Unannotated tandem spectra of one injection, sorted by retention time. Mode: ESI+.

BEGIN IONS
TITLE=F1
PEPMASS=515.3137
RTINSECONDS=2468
77.1085 14
104.1064 18
146.9843 37
240.1091 14
305.3732 12
313.2675 39
314.2765 21
316.9522 16
441.4800 25
459.2493 100
460.2399 24
482.5303 13
513.0250 12
515.3127 69
END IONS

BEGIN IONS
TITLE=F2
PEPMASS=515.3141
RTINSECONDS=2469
104.1055 40
146.9812 29
162.9489 10
184.0718 13
203.0473 9
313.2730 35
314.2776 11
420.2954 9
459.2487 71
460.2500 23
478.2518 11
478.3551 12
491.7450 9
515.3113 100
END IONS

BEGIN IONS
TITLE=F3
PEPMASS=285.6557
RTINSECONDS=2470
104.1070 46
112.9896 30
154.9406 30
184.0721 66
192.9575 44
210.9672 32
236.9821 28
240.1083 42
251.9089 28
260.9066 27
261.9261 26
268.1463 100
269.9208 42
277.1516 65
END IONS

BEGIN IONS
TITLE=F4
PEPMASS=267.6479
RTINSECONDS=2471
112.9885 41
118.9217 37
136.9330 37
139.0294 23
158.0399 24
162.9437 41
163.0217 28
180.9554 25
184.0726 100
192.9565 29
206.1379 24
210.9779 50
215.1519 25
240.0980 39
END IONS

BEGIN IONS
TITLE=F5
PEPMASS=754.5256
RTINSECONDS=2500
97.9361 8
184.0752 100
185.0751 6
339.2950 5
496.3354 7
549.4698 5
611.5425 5
752.5755 10
754.5208 23
END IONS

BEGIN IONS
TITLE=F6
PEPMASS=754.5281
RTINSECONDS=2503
146.9780 29
184.0731 100
185.0803 11
390.3038 9
551.4910 5
612.5312 8
752.5602 7
END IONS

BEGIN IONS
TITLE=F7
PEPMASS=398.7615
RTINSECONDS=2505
158.0368 14
162.9466 14
163.0151 27
295.1917 41
313.2059 21
319.1944 100
320.2003 14
321.2086 26
331.2192 21
337.2068 67
338.2015 16
339.2186 22
379.7677 17
398.7660 31
END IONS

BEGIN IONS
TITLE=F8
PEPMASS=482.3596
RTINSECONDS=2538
104.1075 15
124.9379 6
124.9968 12
166.0617 12
184.0715 25
241.8934 7
308.2908 11
339.2896 13
340.2871 9
361.2252 7
388.6912 6
441.4767 7
480.3081 7
482.3601 100
END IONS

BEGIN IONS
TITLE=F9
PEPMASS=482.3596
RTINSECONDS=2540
104.1074 32
124.9994 20
166.0608 11
167.9792 13
184.0744 51
185.0729 11
320.1891 7
339.2930 17
340.2902 9
421.2136 10
457.7904 9
479.8404 7
480.3140 7
482.3607 100
END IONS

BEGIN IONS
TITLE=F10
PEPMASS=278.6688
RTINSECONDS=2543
104.1080 46
118.9181 25
136.9330 100
162.9456 62
180.9590 59
184.0714 52
192.9576 78
212.9254 29
239.1265 33
241.1032 27
243.9228 24
248.1361 58
259.1404 23
261.1593 31
END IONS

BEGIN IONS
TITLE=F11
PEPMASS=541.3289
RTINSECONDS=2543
104.1070 33
104.1299 23
146.9821 64
184.0743 24
339.2953 35
340.3500 24
413.2662 24
432.3346 25
485.2663 100
486.2646 79
498.2229 35
498.4811 45
509.9969 28
518.2668 36
END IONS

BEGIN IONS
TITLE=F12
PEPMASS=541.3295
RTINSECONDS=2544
104.1053 21
146.9836 18
265.2694 9
339.2928 21
422.8547 10
483.1613 9
485.2602 100
486.2742 18
498.4953 11
499.0060 10
499.2043 13
500.0635 9
507.5012 15
541.3236 19
END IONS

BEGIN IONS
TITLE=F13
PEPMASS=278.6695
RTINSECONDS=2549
104.1106 25
112.9908 35
125.0201 24
136.9324 41
154.9359 43
163.9520 25
175.9615 28
184.0735 100
192.9615 34
198.9383 38
222.0147 31
227.0131 26
240.1030 26
248.1360 44
END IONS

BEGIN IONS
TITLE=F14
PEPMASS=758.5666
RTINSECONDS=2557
98.9796 2
146.9819 2
162.9303 1
184.0742 100
185.0762 10
186.0813 2
478.3524 2
479.3138 1
496.3701 1
497.3445 1
613.5465 1
754.5325 1
756.5450 1
758.5696 11
END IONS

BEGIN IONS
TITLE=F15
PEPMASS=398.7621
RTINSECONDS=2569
124.9968 23
181.0254 18
184.0723 21
295.1943 22
313.2054 42
317.1727 18
319.1951 100
321.2096 41
331.2144 33
337.2046 83
339.2184 47
343.1879 22
378.7609 21
398.7632 33
END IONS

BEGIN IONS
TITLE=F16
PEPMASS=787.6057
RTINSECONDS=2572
146.9776 7
184.0733 100
185.0727 14
336.0944 8
579.5425 6
603.5249 9
655.1724 6
724.1069 7
783.5532 7
783.6053 10
784.5480 6
784.5857 9
785.5961 6
787.6152 21
END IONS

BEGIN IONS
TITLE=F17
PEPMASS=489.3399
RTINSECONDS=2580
163.0188 9
288.9168 12
349.8295 9
375.8235 7
429.8564 6
446.8541 8
458.2573 10
465.7176 6
489.3382 100
END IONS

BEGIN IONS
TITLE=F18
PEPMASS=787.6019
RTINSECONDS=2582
125.0134 7
184.0721 100
185.0702 8
352.7922 7
603.5460 4
605.5338 4
607.5044 5
784.5925 7
787.6060 12
END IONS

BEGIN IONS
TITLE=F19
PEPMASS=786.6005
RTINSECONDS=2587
146.9785 14
184.0732 100
185.0788 4
368.1352 5
599.4817 5
603.5261 5
606.5359 3
782.5434 8
783.5588 9
784.5570 5
784.6103 6
786.6003 35
END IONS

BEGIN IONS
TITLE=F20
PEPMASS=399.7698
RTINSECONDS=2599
163.0153 29
181.0283 24
295.1927 63
296.2057 24
313.2013 27
314.2020 23
319.1944 100
320.1975 23
321.2093 37
332.2162 21
337.2065 45
339.2187 41
379.7686 23
399.7664 32
END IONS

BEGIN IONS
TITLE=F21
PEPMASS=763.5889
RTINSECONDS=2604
124.9981 4
184.0728 100
185.0750 12
186.0760 4
478.3282 4
577.5277 4
695.7037 5
716.1908 4
759.5656 8
760.5762 42
761.5847 27
END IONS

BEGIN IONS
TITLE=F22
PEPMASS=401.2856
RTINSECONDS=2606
124.9989 11
162.9484 18
163.0178 11
295.1977 36
313.2061 36
319.1952 30
320.1943 10
321.2108 48
331.2133 17
337.2047 31
338.2086 11
339.2226 24
343.1952 14
401.2852 100
END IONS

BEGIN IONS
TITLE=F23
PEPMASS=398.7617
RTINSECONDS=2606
125.0029 33
163.0159 25
293.1907 20
295.2031 56
296.2076 20
313.2060 32
319.1933 60
321.2078 100
337.2096 68
340.2259 21
343.1971 25
379.7458 20
379.7771 36
398.7563 34
END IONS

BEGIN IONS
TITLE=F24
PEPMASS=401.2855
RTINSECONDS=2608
162.9505 19
163.0150 13
295.1911 22
296.2084 11
313.2025 18
319.1901 27
320.1908 16
321.2119 26
337.2042 21
338.1963 12
339.2188 29
340.2256 13
343.1920 11
401.2867 100
END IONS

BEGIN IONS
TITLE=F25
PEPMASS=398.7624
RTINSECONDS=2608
184.0769 35
283.2727 23
295.1975 54
296.1979 22
313.1991 53
319.1931 100
320.1922 46
321.2115 61
331.2084 24
335.1927 26
337.2082 75
339.2249 49
379.7736 28
398.7575 78
END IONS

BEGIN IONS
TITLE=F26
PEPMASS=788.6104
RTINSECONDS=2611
184.0737 100
185.0770 16
186.0684 6
265.2505 6
279.2788 8
354.2836 7
504.3727 7
605.5460 5
784.5707 9
785.5882 9
785.6649 6
786.6026 51
788.6219 20
END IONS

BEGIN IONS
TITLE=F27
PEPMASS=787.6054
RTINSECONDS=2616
104.1120 7
184.0734 100
185.0800 9
478.3135 5
605.5555 10
685.6163 6
731.5012 5
783.5651 6
784.5418 7
784.5624 5
785.5218 5
785.6037 5
787.6008 10
787.6121 15
END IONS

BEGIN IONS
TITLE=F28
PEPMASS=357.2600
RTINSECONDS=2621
177.9728 8
220.9288 15
246.0108 9
252.8774 9
267.8598 9
272.8889 5
290.8999 6
290.9333 9
295.8983 9
322.8875 8
332.8912 8
339.8736 8
355.0979 8
357.2608 100
END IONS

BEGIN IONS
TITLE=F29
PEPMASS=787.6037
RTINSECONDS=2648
124.9992 3
146.9843 6
183.9690 5
184.0728 100
185.0765 19
605.5638 3
606.5381 5
723.4614 3
729.4886 8
783.5744 4
784.5801 11
785.5671 9
785.6797 6
787.6121 18
END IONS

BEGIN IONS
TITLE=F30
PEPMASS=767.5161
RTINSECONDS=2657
105.0855 5
120.9670 4
124.9974 5
135.1096 6
184.0726 100
185.0712 4
186.0694 7
340.2945 5
478.3225 4
495.2069 4
758.5697 4
763.6068 4
765.5227 8
767.5135 55
END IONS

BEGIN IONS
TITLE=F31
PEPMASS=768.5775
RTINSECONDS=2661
146.9810 18
164.0047 7
184.0736 100
185.0767 11
339.2898 7
625.5110 7
627.5121 5
693.6671 6
758.5835 5
760.6034 6
765.5931 5
766.0305 7
766.5646 19
768.5767 38
END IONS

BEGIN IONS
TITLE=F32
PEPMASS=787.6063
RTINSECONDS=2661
131.0859 4
146.9844 10
184.0734 100
185.0732 10
186.0795 7
603.5458 5
605.5325 4
605.5674 10
783.5471 5
784.5834 10
785.5677 4
785.5899 4
785.6609 4
787.6011 22
END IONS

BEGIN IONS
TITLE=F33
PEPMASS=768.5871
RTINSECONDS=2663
146.9823 8
158.1796 7
184.0730 100
185.0734 13
186.0728 7
339.2365 8
431.2818 7
476.3347 5
678.4637 7
727.5190 7
760.6026 7
764.6187 8
766.5748 22
767.0409 6
END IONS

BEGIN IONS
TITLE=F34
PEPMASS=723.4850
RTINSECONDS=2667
124.9981 6
166.0612 7
184.0698 26
185.0729 6
545.4698 6
578.5417 5
605.2247 7
665.8553 7
667.4362 6
681.5399 5
720.5872 10
723.4871 100
END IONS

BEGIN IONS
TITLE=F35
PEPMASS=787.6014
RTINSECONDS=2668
124.9986 8
146.9805 9
184.0734 100
185.0703 15
605.5521 9
651.4979 6
723.4835 8
724.7269 5
782.5664 8
783.5627 13
784.5781 12
785.4288 8
785.5842 8
787.6091 16
END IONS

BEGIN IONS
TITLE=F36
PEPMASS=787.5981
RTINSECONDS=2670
124.9982 6
146.9787 6
184.0739 100
185.0769 9
186.0728 5
267.2680 4
279.2712 4
298.1184 4
723.4644 4
730.4721 4
740.4750 4
783.5528 7
784.5800 6
785.5797 5
END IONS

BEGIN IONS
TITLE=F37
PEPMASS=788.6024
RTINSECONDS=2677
62.0450 7
123.1111 6
148.0358 6
184.0735 100
185.0725 13
186.0712 9
468.2483 6
681.6710 6
731.4963 9
784.5633 7
785.5516 6
786.0395 6
786.5941 29
788.6130 40
END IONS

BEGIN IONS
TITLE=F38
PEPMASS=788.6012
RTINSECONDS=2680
117.0961 5
135.1282 6
146.9877 10
184.0732 100
185.0794 8
186.0751 5
249.2483 6
607.5248 4
784.5518 8
784.5933 5
785.5894 10
786.5871 29
787.0221 7
788.6071 12
END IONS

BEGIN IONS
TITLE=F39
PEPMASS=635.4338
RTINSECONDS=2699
184.0780 2
383.3516 2
529.8492 2
633.1361 2
635.4326 100
END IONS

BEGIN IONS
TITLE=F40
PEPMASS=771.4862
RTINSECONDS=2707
124.9925 6
146.9819 8
184.0706 100
185.0785 15
186.0806 7
479.3418 6
544.3104 8
761.5903 6
767.5764 14
768.5806 35
769.5743 27
771.4902 88
END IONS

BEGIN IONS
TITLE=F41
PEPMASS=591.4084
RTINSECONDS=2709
125.0045 4
343.1939 7
478.3152 3
548.7078 4
588.4360 3
591.4057 100
END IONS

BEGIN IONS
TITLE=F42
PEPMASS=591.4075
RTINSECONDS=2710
184.0820 3
271.1432 2
343.1945 2
506.3731 2
528.8150 2
583.9070 2
591.4092 100
END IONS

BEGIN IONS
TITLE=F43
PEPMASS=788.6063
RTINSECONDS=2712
125.0035 4
146.9788 5
184.0737 100
185.0775 10
605.5450 4
607.5077 12
651.5151 4
729.4913 6
784.6020 11
785.5753 12
785.6243 14
786.6013 23
786.7106 3
788.5949 18
END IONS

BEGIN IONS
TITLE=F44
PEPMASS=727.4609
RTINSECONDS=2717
184.0731 49
337.2843 9
338.2917 7
542.4795 7
543.4434 6
544.5033 12
546.5187 6
588.5332 7
619.4169 7
668.4859 7
669.5192 8
724.4929 12
725.5425 7
727.4512 100
END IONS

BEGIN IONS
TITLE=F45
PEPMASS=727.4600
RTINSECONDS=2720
184.0715 33
337.2705 5
392.2937 4
522.4705 5
542.5015 6
544.5128 8
545.5040 6
637.5436 6
642.3674 4
648.7393 6
664.8263 5
724.4864 5
725.5391 5
727.4578 100
END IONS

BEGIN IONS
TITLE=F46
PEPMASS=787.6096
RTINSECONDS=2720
124.9975 4
146.9799 3
147.1100 4
184.0727 100
185.0760 12
185.1034 4
577.5291 5
607.5476 6
724.4990 4
736.7568 4
783.5712 4
784.5748 20
785.5966 7
787.5981 18
END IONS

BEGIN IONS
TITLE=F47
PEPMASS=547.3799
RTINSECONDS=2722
95.0847 4
146.9842 12
184.0986 3
185.0787 4
231.0206 3
295.0852 4
341.3055 5
341.3557 3
454.8243 3
478.3152 3
487.3224 3
525.5116 3
545.4908 2
547.3817 100
END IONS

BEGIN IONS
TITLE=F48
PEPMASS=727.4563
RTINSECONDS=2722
146.9838 8
184.0712 22
337.2740 7
544.5270 6
545.4977 4
587.5178 5
662.7335 4
668.4906 4
719.4232 3
723.4966 4
723.9563 4
724.4861 4
724.5786 7
727.4568 100
END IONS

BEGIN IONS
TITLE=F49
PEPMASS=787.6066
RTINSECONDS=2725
124.9990 6
146.9811 6
184.0725 100
185.0766 11
240.0910 4
605.4731 4
605.5462 7
651.5263 5
751.7231 4
783.5891 10
784.5945 23
785.5883 7
785.5989 10
787.6034 15
END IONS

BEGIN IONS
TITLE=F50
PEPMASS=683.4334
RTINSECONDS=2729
275.1545 7
546.3499 8
573.9947 7
679.4103 6
679.9249 5
680.4645 4
683.4378 100
END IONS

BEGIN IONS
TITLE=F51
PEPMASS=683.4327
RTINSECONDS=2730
513.8317 7
546.3843 5
597.3055 5
683.4313 100
END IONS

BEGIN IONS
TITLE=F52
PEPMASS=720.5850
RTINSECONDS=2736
125.0014 7
184.0723 100
185.0770 15
186.0672 10
208.0010 8
577.5258 14
578.4951 10
717.5959 5
718.5623 17
END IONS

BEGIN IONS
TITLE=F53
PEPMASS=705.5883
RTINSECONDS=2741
125.0029 7
184.0726 100
185.0783 21
313.2617 10
339.2871 17
702.5561 5
703.6196 7
705.5958 37
END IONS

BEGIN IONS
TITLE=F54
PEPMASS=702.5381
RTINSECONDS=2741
104.0996 8
125.0007 9
184.0747 100
185.0785 6
268.1854 10
313.2604 11
339.2865 16
341.2913 6
364.2554 10
365.2609 6
612.3953 7
699.4093 9
700.4047 9
702.5337 16
END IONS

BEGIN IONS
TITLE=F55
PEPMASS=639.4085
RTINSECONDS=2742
137.0105 6
271.1517 6
323.8723 5
400.7658 8
528.8445 9
529.7990 7
554.2961 8
594.8054 5
636.4457 8
639.4076 100
END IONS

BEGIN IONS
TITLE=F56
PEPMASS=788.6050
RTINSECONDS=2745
105.0714 4
146.9832 11
184.0733 100
185.0739 11
605.5307 8
732.4928 5
782.5604 7
784.5688 16
785.5931 14
785.6589 7
786.1866 5
786.5953 22
788.5966 21
788.6138 11
END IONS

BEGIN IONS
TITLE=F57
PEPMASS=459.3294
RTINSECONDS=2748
437.7455 4
457.2597 4
459.3292 100
END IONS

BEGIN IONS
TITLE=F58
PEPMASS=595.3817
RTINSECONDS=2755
104.1097 7
167.9756 5
465.1940 6
465.2327 22
466.2501 12
509.2597 8
526.2834 14
527.2935 7
595.3854 100
END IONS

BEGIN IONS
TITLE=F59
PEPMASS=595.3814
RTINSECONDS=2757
167.9839 4
200.1011 4
287.1443 5
347.1602 4
465.2278 14
466.2318 7
467.2525 4
469.2253 4
509.2771 10
526.2915 21
528.2714 4
595.3812 100
END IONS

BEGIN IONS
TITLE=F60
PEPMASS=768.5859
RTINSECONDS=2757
125.0081 3
146.9765 5
184.0734 100
185.0774 11
186.0750 3
341.2893 3
504.3167 3
711.5037 3
727.5590 3
765.5614 3
766.4500 3
766.4944 4
766.5674 21
768.5828 24
END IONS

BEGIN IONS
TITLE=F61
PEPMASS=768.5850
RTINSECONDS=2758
124.9946 3
146.9802 3
150.1284 4
164.0007 3
166.0690 5
177.1433 3
184.0728 100
185.0747 4
195.0097 4
569.6643 4
599.5083 3
760.5552 3
766.5743 19
768.5904 24
END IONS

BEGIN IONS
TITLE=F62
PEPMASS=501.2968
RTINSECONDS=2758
120.9731 15
145.9935 13
164.0115 11
176.9915 17
195.0062 20
341.3062 59
342.3085 27
382.2874 9
399.7731 14
443.2567 24
461.2634 100
462.2668 17
477.2334 12
501.2946 9
END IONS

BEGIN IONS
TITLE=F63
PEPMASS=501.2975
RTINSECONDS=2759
120.9679 13
176.9868 10
195.0023 26
196.0106 11
308.9421 8
341.3058 62
342.3169 13
381.2979 14
403.7719 10
443.2486 13
444.2482 9
461.2592 100
462.2642 10
470.7715 11
END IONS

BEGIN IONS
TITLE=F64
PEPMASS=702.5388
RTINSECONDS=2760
125.0011 5
184.0750 100
185.0745 5
186.1051 6
265.2394 5
339.2835 10
342.3485 5
364.2583 10
365.2632 6
526.2712 6
527.2893 6
562.5211 4
END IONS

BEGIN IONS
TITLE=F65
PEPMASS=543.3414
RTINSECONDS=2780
104.1070 35
146.9815 18
341.3021 19
342.3025 10
363.2689 6
443.2477 5
472.3889 6
487.2783 100
488.2818 16
500.8015 5
502.7843 8
541.3544 8
543.3478 8
END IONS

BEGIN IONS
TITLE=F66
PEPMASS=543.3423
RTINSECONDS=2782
104.1055 24
125.1356 11
146.9841 21
184.0771 10
232.0700 11
279.2555 10
341.3120 29
342.3096 8
444.2835 10
480.7655 7
487.2769 100
488.2662 36
541.3436 10
543.3477 17
END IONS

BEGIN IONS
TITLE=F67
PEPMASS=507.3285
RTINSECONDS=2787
112.0448 4
142.0608 3
155.0656 6
156.0836 5
171.0615 6
183.0980 3
243.1175 4
381.1815 5
392.8608 4
421.2081 5
421.2356 9
505.3317 2
507.3293 100
END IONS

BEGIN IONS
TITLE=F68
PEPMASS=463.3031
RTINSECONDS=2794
127.0361 6
141.0456 6
156.0810 11
186.0789 7
199.0900 4
213.0748 5
215.0830 9
243.1185 4
337.1527 4
338.1651 7
377.2004 11
412.7575 6
460.7939 5
463.3042 100
END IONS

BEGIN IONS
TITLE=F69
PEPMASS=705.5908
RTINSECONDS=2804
125.0007 5
184.0743 100
312.2807 6
313.2741 6
339.2910 13
364.2464 9
561.5064 6
702.5475 10
703.5286 8
705.5854 46
END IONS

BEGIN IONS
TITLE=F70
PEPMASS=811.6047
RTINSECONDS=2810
135.0973 8
146.9811 20
184.0755 100
185.0747 10
268.0418 8
507.4028 9
625.5018 12
627.5288 11
628.5212 9
807.5601 11
808.5909 14
809.5626 9
809.6464 12
811.6059 29
END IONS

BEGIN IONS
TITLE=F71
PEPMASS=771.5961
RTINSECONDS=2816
124.9987 9
146.9827 14
184.0738 100
185.0752 12
577.5029 6
628.5125 6
690.6865 6
734.5655 6
755.5615 6
760.5884 7
761.5914 7
767.5846 7
768.5895 25
769.5969 21
END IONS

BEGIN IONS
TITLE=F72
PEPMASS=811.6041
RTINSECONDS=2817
146.9801 17
150.1323 10
164.0052 12
184.0751 100
185.0743 19
186.0777 10
603.5319 8
625.5253 10
627.6924 8
628.5435 9
753.5061 8
808.5707 17
809.5949 14
811.6081 15
END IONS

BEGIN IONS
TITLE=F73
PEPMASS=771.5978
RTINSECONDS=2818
92.0994 6
184.0744 100
185.0746 7
186.0978 6
627.5063 6
628.5429 5
734.5648 8
756.5314 7
760.5655 6
767.5746 10
768.5906 27
769.5833 23
769.6889 7
771.6006 9
END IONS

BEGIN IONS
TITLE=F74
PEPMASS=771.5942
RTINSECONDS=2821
146.9860 7
184.0414 6
184.0726 100
185.0799 12
503.7694 6
628.5248 6
742.5764 6
756.5376 7
757.6121 6
759.5753 6
760.5796 5
761.5860 6
767.5645 5
768.5861 23
END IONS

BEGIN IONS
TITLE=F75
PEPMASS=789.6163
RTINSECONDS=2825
104.1082 4
126.0000 4
184.0739 100
185.0781 11
186.0831 6
583.5172 4
731.4594 4
782.5574 5
785.5901 10
785.5989 10
786.5924 19
786.7339 3
787.6052 14
789.6142 10
END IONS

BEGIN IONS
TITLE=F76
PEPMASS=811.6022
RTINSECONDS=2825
121.1033 6
146.9841 11
150.1322 11
184.0741 100
185.0789 18
604.5417 6
607.5698 6
627.5312 6
632.6233 6
742.5341 6
807.5685 7
808.5631 10
809.5783 12
809.6783 8
END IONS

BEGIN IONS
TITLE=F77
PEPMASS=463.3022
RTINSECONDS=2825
242.2869 33
461.3146 27
463.3050 100
END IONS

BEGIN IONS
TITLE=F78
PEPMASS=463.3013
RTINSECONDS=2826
131.1007 100
242.2788 70
398.0515 98
461.2896 81
END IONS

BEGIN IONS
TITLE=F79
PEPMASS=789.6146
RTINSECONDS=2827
146.9781 7
184.0738 100
185.0794 8
186.0747 8
502.3138 3
606.5523 5
652.5565 4
656.9753 4
730.5195 4
783.5929 3
785.5851 8
786.5955 17
787.5983 11
789.6172 18
END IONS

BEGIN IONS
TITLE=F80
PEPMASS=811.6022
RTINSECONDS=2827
146.9805 19
183.9525 8
184.0732 100
185.0803 17
625.4986 8
625.5428 9
626.5082 6
627.5297 6
807.5490 9
807.5972 8
808.5789 13
809.5725 8
809.6323 8
811.6005 27
END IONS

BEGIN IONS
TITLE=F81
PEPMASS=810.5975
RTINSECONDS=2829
146.9816 26
164.9921 7
184.0741 100
185.0739 10
208.0052 5
264.2771 5
624.5194 6
625.5237 7
626.5742 6
751.5151 6
807.5637 8
808.5744 19
808.7781 5
810.6017 16
END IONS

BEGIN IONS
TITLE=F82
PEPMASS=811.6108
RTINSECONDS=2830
141.9134 7
146.9799 19
150.1268 17
184.0728 100
396.2491 7
605.5525 7
625.5146 8
627.5316 8
750.5028 8
751.4949 7
807.5781 12
808.5643 18
809.6210 8
809.7233 7
END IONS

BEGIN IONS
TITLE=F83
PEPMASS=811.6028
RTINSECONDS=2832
146.9810 32
150.1281 13
184.0732 100
186.0780 12
207.9998 9
603.5330 10
606.5496 7
625.5287 7
627.5228 7
782.5579 9
806.5472 7
808.5800 19
809.5833 9
811.6015 16
END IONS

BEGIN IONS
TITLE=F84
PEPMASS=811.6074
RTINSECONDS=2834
98.9834 10
146.9817 38
150.1267 16
184.0724 100
185.0749 12
207.9950 12
603.5294 7
604.5195 6
627.5317 6
742.5807 7
807.5672 16
808.5806 14
809.5944 11
811.6154 35
END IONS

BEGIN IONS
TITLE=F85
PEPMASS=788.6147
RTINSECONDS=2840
125.0008 4
146.9830 6
184.0733 100
185.0788 12
186.0756 4
203.1693 3
651.5244 4
652.5284 4
782.5683 4
784.5795 10
785.5828 17
786.6044 20
786.6911 4
788.6180 15
END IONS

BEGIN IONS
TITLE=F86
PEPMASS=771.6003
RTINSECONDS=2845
109.0972 8
146.9771 14
164.0010 15
184.0726 100
185.0777 18
186.0827 7
342.3076 9
627.5121 7
731.4650 10
757.5486 13
760.5823 10
768.5940 31
768.6948 6
769.5905 17
END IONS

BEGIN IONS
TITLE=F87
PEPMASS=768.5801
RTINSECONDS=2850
125.0023 6
146.9815 8
184.0724 100
185.0787 6
279.2690 4
449.3495 3
551.5090 4
628.5546 3
734.5573 3
754.5276 4
756.5598 5
765.5956 3
766.5710 18
768.5721 14
END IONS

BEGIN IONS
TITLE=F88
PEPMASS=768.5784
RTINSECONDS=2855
125.0027 4
146.9800 8
184.0728 100
185.0756 6
478.3127 4
510.3093 4
564.4847 4
577.5120 5
599.4996 5
627.5383 4
691.6946 4
756.5338 9
766.5722 21
768.5877 15
END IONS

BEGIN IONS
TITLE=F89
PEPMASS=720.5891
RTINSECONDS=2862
184.0734 100
185.0779 15
239.2476 7
266.2682 7
577.5200 9
578.5248 10
686.4390 5
687.9723 4
718.5519 18
720.5872 34
END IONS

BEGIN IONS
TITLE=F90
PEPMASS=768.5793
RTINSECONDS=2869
146.9824 15
184.0724 100
185.0707 13
370.2477 7
551.4999 8
587.4921 7
627.5141 7
627.5475 9
756.5552 21
757.5426 13
764.8691 8
765.5793 8
766.5656 17
768.5804 22
END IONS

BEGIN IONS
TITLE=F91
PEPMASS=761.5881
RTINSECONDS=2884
124.9987 3
146.9809 5
147.9827 2
184.0733 100
185.0735 5
186.0907 2
551.5174 2
698.4805 2
756.5295 2
756.5723 2
757.5579 7
758.5574 8
759.5684 2
761.5853 18
END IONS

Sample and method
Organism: Homo sapiens
Instrument: maXis
Study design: Metabolomics of human cystic fibrosis lung tissue samples analysed by mass spectrometry.
Material: lung tissue
Method: maXis instrument
Clinical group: cystic fibrosis
Data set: CysticFibrosis LungTissue
